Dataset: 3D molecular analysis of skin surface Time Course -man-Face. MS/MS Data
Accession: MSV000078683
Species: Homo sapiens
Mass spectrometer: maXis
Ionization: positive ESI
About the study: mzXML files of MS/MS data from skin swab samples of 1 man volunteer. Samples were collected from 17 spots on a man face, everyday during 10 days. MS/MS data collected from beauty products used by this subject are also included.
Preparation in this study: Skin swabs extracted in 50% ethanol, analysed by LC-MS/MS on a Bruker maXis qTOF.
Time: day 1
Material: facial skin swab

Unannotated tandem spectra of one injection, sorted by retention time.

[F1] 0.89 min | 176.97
- dominant: 158.96
- major: 174.97, 161.10, 161.05, 158.12, 158.00, 156.97, 144.91, 143.02, 141.97, 138.97, 124.36
- minor: 128.96

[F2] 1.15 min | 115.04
- dominant: 114.09
- major: 114.12, 113.97

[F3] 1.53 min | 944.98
- dominant: 944.97, 807.09, 798.92, 610.63, 583.42
- major: 945.03, 941.31, 927.00, 880.11, 840.83, 777.13, 774.93, 681.77, 533.73
- minor: 935.88, 272.06

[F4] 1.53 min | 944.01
- dominant: 943.98
- major: 924.94, 828.10, 824.70, 780.90, 716.71, 629.11, 518.94, 510.55, 490.49
- minor: 292.28, 221.06, 187.06

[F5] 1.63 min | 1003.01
- dominant: 943.99
- major: 950.80, 944.98, 943.78, 924.01, 800.13, 779.79, 729.58, 489.96, 374.65, 355.91, 333.79, 120.19
- minor: 948.93, 947.56, 894.87, 481.85, 254.28

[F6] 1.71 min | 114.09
- dominant: 114.09
- major: 114.05, 78.61
- minor: 96.08

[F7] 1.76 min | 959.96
- dominant: 959.97, 861.10, 486.37
- major: 960.02, 958.03, 954.12, 892.66, 850.10, 838.74, 833.34, 810.97, 747.64, 728.91, 725.16, 703.06, 490.41, 330.42, 302.16

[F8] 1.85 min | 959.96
- dominant: 959.97
- major: 919.96, 849.71, 826.78, 821.32, 817.68, 810.76, 802.77, 798.07, 779.73, 755.39, 753.46, 713.68, 661.53, 580.80, 556.71, 466.10
- minor: 520.85

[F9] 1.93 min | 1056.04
- dominant: 943.98
- major: 1052.96, 1030.57, 956.70, 955.53, 946.01, 944.97, 940.78, 939.10, 927.81, 897.94, 896.28, 874.93, 873.03, 641.85, 567.10, 301.14
- minor: 729.73

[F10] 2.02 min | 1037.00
- dominant: 943.99
- major: 976.27, 951.63, 945.97, 944.96, 851.81, 849.91, 792.61, 758.70, 750.75, 736.69, 688.16, 667.28, 630.75, 526.37, 380.80, 187.07
- minor: 759.96

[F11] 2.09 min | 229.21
- dominant: 195.14, 195.10, 149.13, 147.05, 115.84
- major: 229.21, 190.96, 187.02, 181.01, 125.49

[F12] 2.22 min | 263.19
- dominant: 261.14
- major: 263.13, 227.88, 113.07
- minor: 90.35

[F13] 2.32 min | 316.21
- dominant: 316.21, 216.12, 214.13
- major: 305.88, 289.17, 277.03, 275.02, 256.06, 248.01, 244.96, 229.97, 213.00, 210.09, 206.34, 204.38, 134.24, 116.00
- minor: 152.79

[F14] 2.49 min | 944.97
- dominant: 945.00, 912.91, 875.70, 844.36, 793.98, 788.56, 782.91, 608.78, 568.70, 564.93, 167.12
- major: 926.76, 896.57, 866.73, 799.68, 796.16, 760.75, 552.79

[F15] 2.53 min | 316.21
- dominant: 316.21
- major: 316.25, 314.22, 308.10, 288.06, 286.14, 281.57, 256.50, 235.21, 231.06, 228.41, 203.90, 196.23, 188.09, 150.45, 105.47, 105.04, 102.09

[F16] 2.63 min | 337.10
- dominant: 337.10, 312.02, 293.17, 285.01, 127.15
- major: 337.21, 319.97, 296.14, 279.07, 277.46, 244.97, 239.09, 121.06

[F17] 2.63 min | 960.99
- dominant: 960.97, 882.33, 766.03, 736.04, 627.97, 458.97
- major: 957.99, 947.84, 947.08, 787.92, 782.90, 728.84, 637.05
- minor: 928.85, 255.87

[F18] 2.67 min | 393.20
- dominant: 393.21
- major: 391.28, 349.14, 347.03, 329.45, 329.12, 328.82, 327.15, 308.99, 307.23, 303.18, 279.16, 257.15, 211.13, 201.37
- minor: 257.05, 185.13

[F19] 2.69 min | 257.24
- dominant: 257.25, 112.09, 110.22, 101.06
- major: 255.13, 241.21, 237.14, 233.93, 231.92, 220.21, 219.21, 211.99, 197.19, 161.97, 152.43, 107.08
- minor: 215.03

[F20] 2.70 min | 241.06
- dominant: 241.07, 181.05
- major: 240.90, 239.25, 223.14, 221.12, 208.14, 205.19, 203.04, 201.02, 197.04, 196.99, 182.06, 177.07, 161.99, 155.98, 144.26, 124.84

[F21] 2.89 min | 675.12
- dominant: 369.03, 273.94, 115.06
- major: 585.22, 582.86, 462.90, 441.16, 418.25, 408.86, 390.95, 371.02, 351.02, 313.98, 304.00, 212.07, 173.98, 147.98, 123.42

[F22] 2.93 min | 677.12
- dominant: 371.04, 369.03, 304.00, 299.99
- major: 661.70, 629.95, 620.11, 611.06, 566.13, 424.75, 370.03, 306.00, 284.53, 278.00, 250.98, 250.13, 202.32, 163.99

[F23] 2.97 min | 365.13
- dominant: 365.13, 362.69, 362.20, 359.24, 320.94, 159.07
- major: 365.27, 365.18, 363.21, 322.15, 307.12, 299.13, 239.09, 195.12, 190.09, 188.09, 166.05, 135.28

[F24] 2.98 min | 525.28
- dominant: 525.28
- major: 458.12, 422.03, 307.11, 293.18, 252.87, 242.60, 223.09, 220.06, 193.04, 166.05, 154.06, 140.33
- minor: 305.87, 105.43
- trace: 145.43

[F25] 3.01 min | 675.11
- dominant: 369.03
- major: 675.12, 649.30, 560.31, 507.95, 478.95, 440.99, 371.04, 371.01, 370.03, 351.02, 295.01, 286.01, 244.74, 243.96, 200.12, 188.98, 163.98

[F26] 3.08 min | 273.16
- dominant: 273.17
- major: 271.15, 257.25, 249.96, 247.03, 192.02, 185.05, 163.32, 156.05, 104.01
- trace: 117.59

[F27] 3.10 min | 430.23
- dominant: 430.24
- major: 430.39, 428.25, 392.11, 390.90, 387.25, 372.40, 372.03, 358.08, 303.00, 298.13, 290.46, 277.91, 268.12, 265.07, 217.13, 216.12, 115.04

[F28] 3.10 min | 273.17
- dominant: 273.17
- major: 273.13, 231.06, 226.94, 216.94, 188.02, 167.04, 158.04, 151.15, 140.11, 120.05
- trace: 215.04, 140.23

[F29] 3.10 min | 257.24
- dominant: 257.25, 257.17, 220.02, 217.07, 215.21, 197.03, 195.91, 188.17, 136.80
- major: 257.04, 255.11, 248.95, 237.23, 229.64, 219.21, 218.01, 189.01, 188.06

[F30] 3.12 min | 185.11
- dominant: 185.12
- minor: 171.97, 171.59, 163.12, 163.04, 159.97, 158.18, 147.14, 145.96, 141.93, 129.99, 129.95, 126.78, 125.97, 124.34, 121.01, 119.96, 97.97

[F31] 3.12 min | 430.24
- dominant: 430.25
- major: 361.13, 161.82, 118.10, 115.04, 99.04
- minor: 373.18, 368.01, 203.76, 123.12

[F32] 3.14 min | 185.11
- dominant: 185.11
- minor: 172.58, 163.94, 163.11, 160.99, 160.15, 159.97, 146.08, 144.12, 143.99, 143.96, 141.96, 127.10, 117.15, 113.96, 109.10, 100.93, 78.37

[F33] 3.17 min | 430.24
- dominant: 430.25
- major: 427.93, 427.26, 383.27, 373.57, 306.69
- minor: 428.18, 371.02, 344.96, 315.12, 261.14, 245.91, 217.12, 200.02, 196.10, 169.66, 159.06, 115.04

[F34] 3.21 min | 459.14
- dominant: 241.07
- major: 242.07
- minor: 453.07, 428.72, 418.32, 392.86, 287.01, 259.09, 257.92, 241.33, 239.00, 238.10, 182.19, 159.07, 135.00, 128.54, 82.79, 81.80

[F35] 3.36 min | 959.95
- dominant: 959.96
- major: 960.11, 957.95, 900.39, 891.54, 887.02, 865.84, 849.55, 849.06, 842.91, 841.03, 676.89, 664.79, 611.28, 463.20, 350.92, 287.10, 135.01

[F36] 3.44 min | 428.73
- dominant: 428.73, 421.10, 411.83, 362.93, 353.22, 351.88, 323.21, 307.15
- major: 409.28, 122.02
- minor: 273.67

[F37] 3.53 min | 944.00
- dominant: 943.99
- major: 943.87, 877.39, 864.39, 849.06, 837.91, 821.39, 789.51, 723.76, 719.92, 652.79, 622.81, 577.84, 431.94, 424.86, 411.02, 393.00, 135.01

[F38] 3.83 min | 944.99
- dominant: 944.98, 941.76, 894.61, 892.12, 799.99, 787.33, 764.86, 741.28, 655.08, 652.02, 645.86, 605.50, 487.25, 222.16
- major: 945.05, 882.85, 879.30, 876.53

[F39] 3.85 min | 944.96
- dominant: 945.02, 944.98, 909.33, 892.85, 892.57, 840.38, 834.07, 794.08, 745.97, 711.79, 704.81, 631.03, 580.74, 569.79, 564.87, 540.85, 222.13, 138.91

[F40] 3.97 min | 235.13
- dominant: 235.13
- major: 219.19, 212.04, 208.99, 197.68, 195.14, 194.13, 189.03, 167.09, 125.64, 121.10, 116.90
- minor: 214.23, 184.90

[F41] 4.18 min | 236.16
- dominant: 236.16
- major: 236.13, 235.97, 233.16, 216.14, 216.06, 202.65, 199.93, 183.85, 169.35, 163.24, 163.07, 151.93, 150.05, 124.76, 124.12, 109.51, 100.07

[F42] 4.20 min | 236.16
- dominant: 236.16
- major: 171.06
- minor: 236.05, 234.25, 219.21, 216.11, 216.04, 213.97, 211.50, 202.99, 173.01, 155.55, 142.61, 138.68, 136.06, 134.82, 124.04, 90.10

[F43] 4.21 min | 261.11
- dominant: 261.11, 144.00
- major: 200.21
- minor: 261.24, 261.21

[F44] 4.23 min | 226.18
- dominant: 226.18, 219.90, 208.17, 171.12, 157.62, 156.18, 103.18
- major: 226.14, 204.96, 198.18, 180.17, 177.24, 173.13, 163.17, 163.11, 126.21, 120.69, 98.96

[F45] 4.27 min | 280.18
- dominant: 280.19
- major: 278.15, 260.17, 247.36, 219.53, 215.07, 212.94, 196.03, 195.09, 181.16, 168.81, 165.61, 153.09, 149.01, 148.92, 145.49, 123.11, 109.93

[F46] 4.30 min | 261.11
- dominant: 261.11
- major: 180.54
- minor: 259.21, 259.11, 258.93, 244.04, 239.78, 233.96, 222.99, 220.07, 214.03, 181.80, 178.09, 152.50, 152.02, 118.77, 116.11, 80.79

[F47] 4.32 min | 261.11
- dominant: 261.11
- minor: 259.14, 259.04, 237.49, 233.58, 214.92, 208.63, 203.53, 180.95, 177.01, 175.52, 159.94, 151.03, 135.00, 129.01, 116.47, 115.07, 81.00

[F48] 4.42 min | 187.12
- dominant: 187.12
- major: 187.06, 177.27, 176.98, 174.98, 163.12, 161.10, 157.01, 156.07, 146.12, 144.96, 128.10, 127.88, 120.66, 113.06, 112.19, 107.03, 98.21

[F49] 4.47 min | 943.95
- dominant: 943.99
- major: 881.83, 856.97, 854.00, 807.48, 740.71, 406.68, 376.06
- minor: 912.61, 885.09, 688.75, 654.11, 600.88, 588.06, 584.75, 481.92, 480.99, 135.00

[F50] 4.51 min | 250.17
- dominant: 250.18
- major: 250.13, 247.59, 233.12, 228.80, 219.31, 210.65, 198.66, 197.56, 196.56, 193.09, 184.01, 174.21, 155.09, 149.06, 135.06, 115.58, 109.69

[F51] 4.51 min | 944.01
- dominant: 944.00
- major: 944.06, 885.46, 798.83, 779.33, 774.66, 768.99, 748.91, 654.78, 631.70, 580.92, 522.73, 423.17, 332.96, 322.88, 319.87, 241.73, 219.07

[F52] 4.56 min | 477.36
- dominant: 477.23, 270.97, 251.19, 250.18
- major: 475.32, 435.06, 423.17, 410.86, 349.25, 320.82, 274.59, 95.28
- minor: 260.07, 254.17

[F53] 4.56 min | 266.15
- dominant: 266.15, 244.14, 141.71, 138.98, 124.04

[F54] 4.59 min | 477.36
- dominant: 250.18
- major: 251.18, 247.18, 113.46
- minor: 477.29, 475.11, 447.14, 342.90, 308.91, 285.15, 252.19, 250.34, 250.22, 242.92, 174.46, 154.83, 128.86

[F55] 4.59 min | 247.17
- dominant: 247.17, 237.09, 229.15, 206.50, 187.12, 183.63, 152.13, 138.39, 135.05, 120.08, 111.94
- major: 225.94, 205.12, 203.03, 86.16, 85.36

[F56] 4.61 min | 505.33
- dominant: 505.34
- major: 300.89, 290.92, 265.05, 99.29
- minor: 505.22, 463.91, 438.96, 430.28, 429.29, 371.24, 288.93, 278.21, 276.20, 276.07, 255.00, 250.17, 135.00

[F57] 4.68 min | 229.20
- dominant: 211.17, 193.16, 175.15
- major: 229.22, 229.18, 214.04, 210.19, 210.09, 176.16, 155.10, 152.95, 147.12, 141.09, 133.10, 130.10, 127.69, 103.07, 95.09

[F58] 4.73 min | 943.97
- dominant: 943.98, 641.85, 371.12
- major: 903.71, 890.95, 874.12, 870.30, 852.08, 828.46, 814.38, 751.00, 640.70, 628.76, 615.41, 490.77, 461.21, 332.99, 186.80

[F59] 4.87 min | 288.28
- dominant: 288.29
- minor: 253.16, 253.12, 247.13, 245.08, 243.36, 196.01, 182.28, 164.14, 75.63
- trace: 288.36, 288.14, 287.91, 246.45, 246.37, 189.11, 118.03, 104.79

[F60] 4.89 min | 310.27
- dominant: 310.27
- major: 310.49, 308.54, 308.46, 296.05, 291.21, 207.88, 206.06
- minor: 135.53

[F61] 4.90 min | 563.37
- dominant: 563.38
- major: 563.07, 560.94, 538.59, 525.28, 515.88, 488.33, 470.85, 428.83, 317.18, 294.94, 282.09, 209.17
- minor: 561.23, 426.89, 398.19, 362.94, 356.85

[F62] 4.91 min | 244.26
- dominant: 244.26
- major: 222.27, 192.14, 148.25, 135.06, 135.00
- minor: 244.18, 230.01, 226.92, 203.00, 187.81, 148.95, 145.05, 116.32, 105.63
- trace: 212.75, 149.10

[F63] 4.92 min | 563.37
- dominant: 563.38
- minor: 561.10, 499.28, 485.90, 470.93, 465.41, 460.83, 426.89, 423.37, 361.15, 360.63, 358.03, 344.67, 288.93, 245.81, 211.14, 153.08, 117.49

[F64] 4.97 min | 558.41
- dominant: 550.31, 543.40, 531.67, 499.79, 491.89, 490.86, 447.16, 427.74, 420.85, 410.86, 310.27, 274.83, 257.05, 175.13, 135.00, 98.52
- major: 501.48, 364.96

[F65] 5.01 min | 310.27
- dominant: 310.27
- major: 310.13, 269.05, 264.51, 260.95, 245.12, 158.96, 98.88, 78.76
- trace: 301.40

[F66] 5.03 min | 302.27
- dominant: 302.27
- major: 300.28, 300.23, 300.18, 283.03, 256.09, 251.03, 244.08, 228.31, 218.09, 189.13, 172.95, 166.61, 165.09, 148.05, 134.77, 78.63, 77.11

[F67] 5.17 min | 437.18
- dominant: 437.20
- major: 435.14, 429.90, 419.55, 367.07, 317.89, 315.01, 298.14, 243.94, 215.00, 143.22
- minor: 437.25, 435.21, 433.95, 116.02
- trace: 168.38

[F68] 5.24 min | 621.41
- dominant: 621.42
- minor: 621.08, 619.27, 615.95, 543.84, 527.85, 508.90, 493.61, 387.08, 381.01, 371.22, 340.05, 291.36, 276.94, 270.99, 258.41, 242.92, 135.01

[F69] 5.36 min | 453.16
- dominant: 453.17
- major: 453.26, 410.89, 405.00, 351.68, 306.35, 225.81
- minor: 453.35, 451.24, 449.32, 378.66, 300.03, 274.96, 185.26, 178.76
- trace: 129.40

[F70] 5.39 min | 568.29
- dominant: 437.19
- major: 521.15, 519.88, 501.95, 447.84, 438.20, 433.86, 432.91, 235.86, 226.95, 211.98
- minor: 522.13, 428.32, 362.94

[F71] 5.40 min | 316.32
- dominant: 316.32
- major: 300.30, 278.24, 273.17, 258.94, 250.89, 247.99, 239.13, 107.85
- minor: 247.08
- trace: 306.95

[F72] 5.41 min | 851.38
- dominant: 437.19
- major: 664.27, 439.20, 438.26, 438.20, 399.90
- minor: 851.03, 762.87, 747.53, 744.99, 675.96, 633.98, 500.93, 440.20, 403.08, 299.93, 182.03, 149.95

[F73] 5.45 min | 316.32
- dominant: 316.32
- minor: 316.27, 299.96, 293.42, 278.09, 276.95, 276.04, 268.97, 231.85, 214.61, 192.50, 189.06, 166.11, 158.74, 149.06, 130.21, 122.11, 93.05

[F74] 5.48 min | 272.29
- dominant: 272.29
- major: 272.40, 272.20, 270.29, 244.09, 232.92, 204.11, 186.09, 158.97, 117.05, 115.31, 106.30
- trace: 249.88
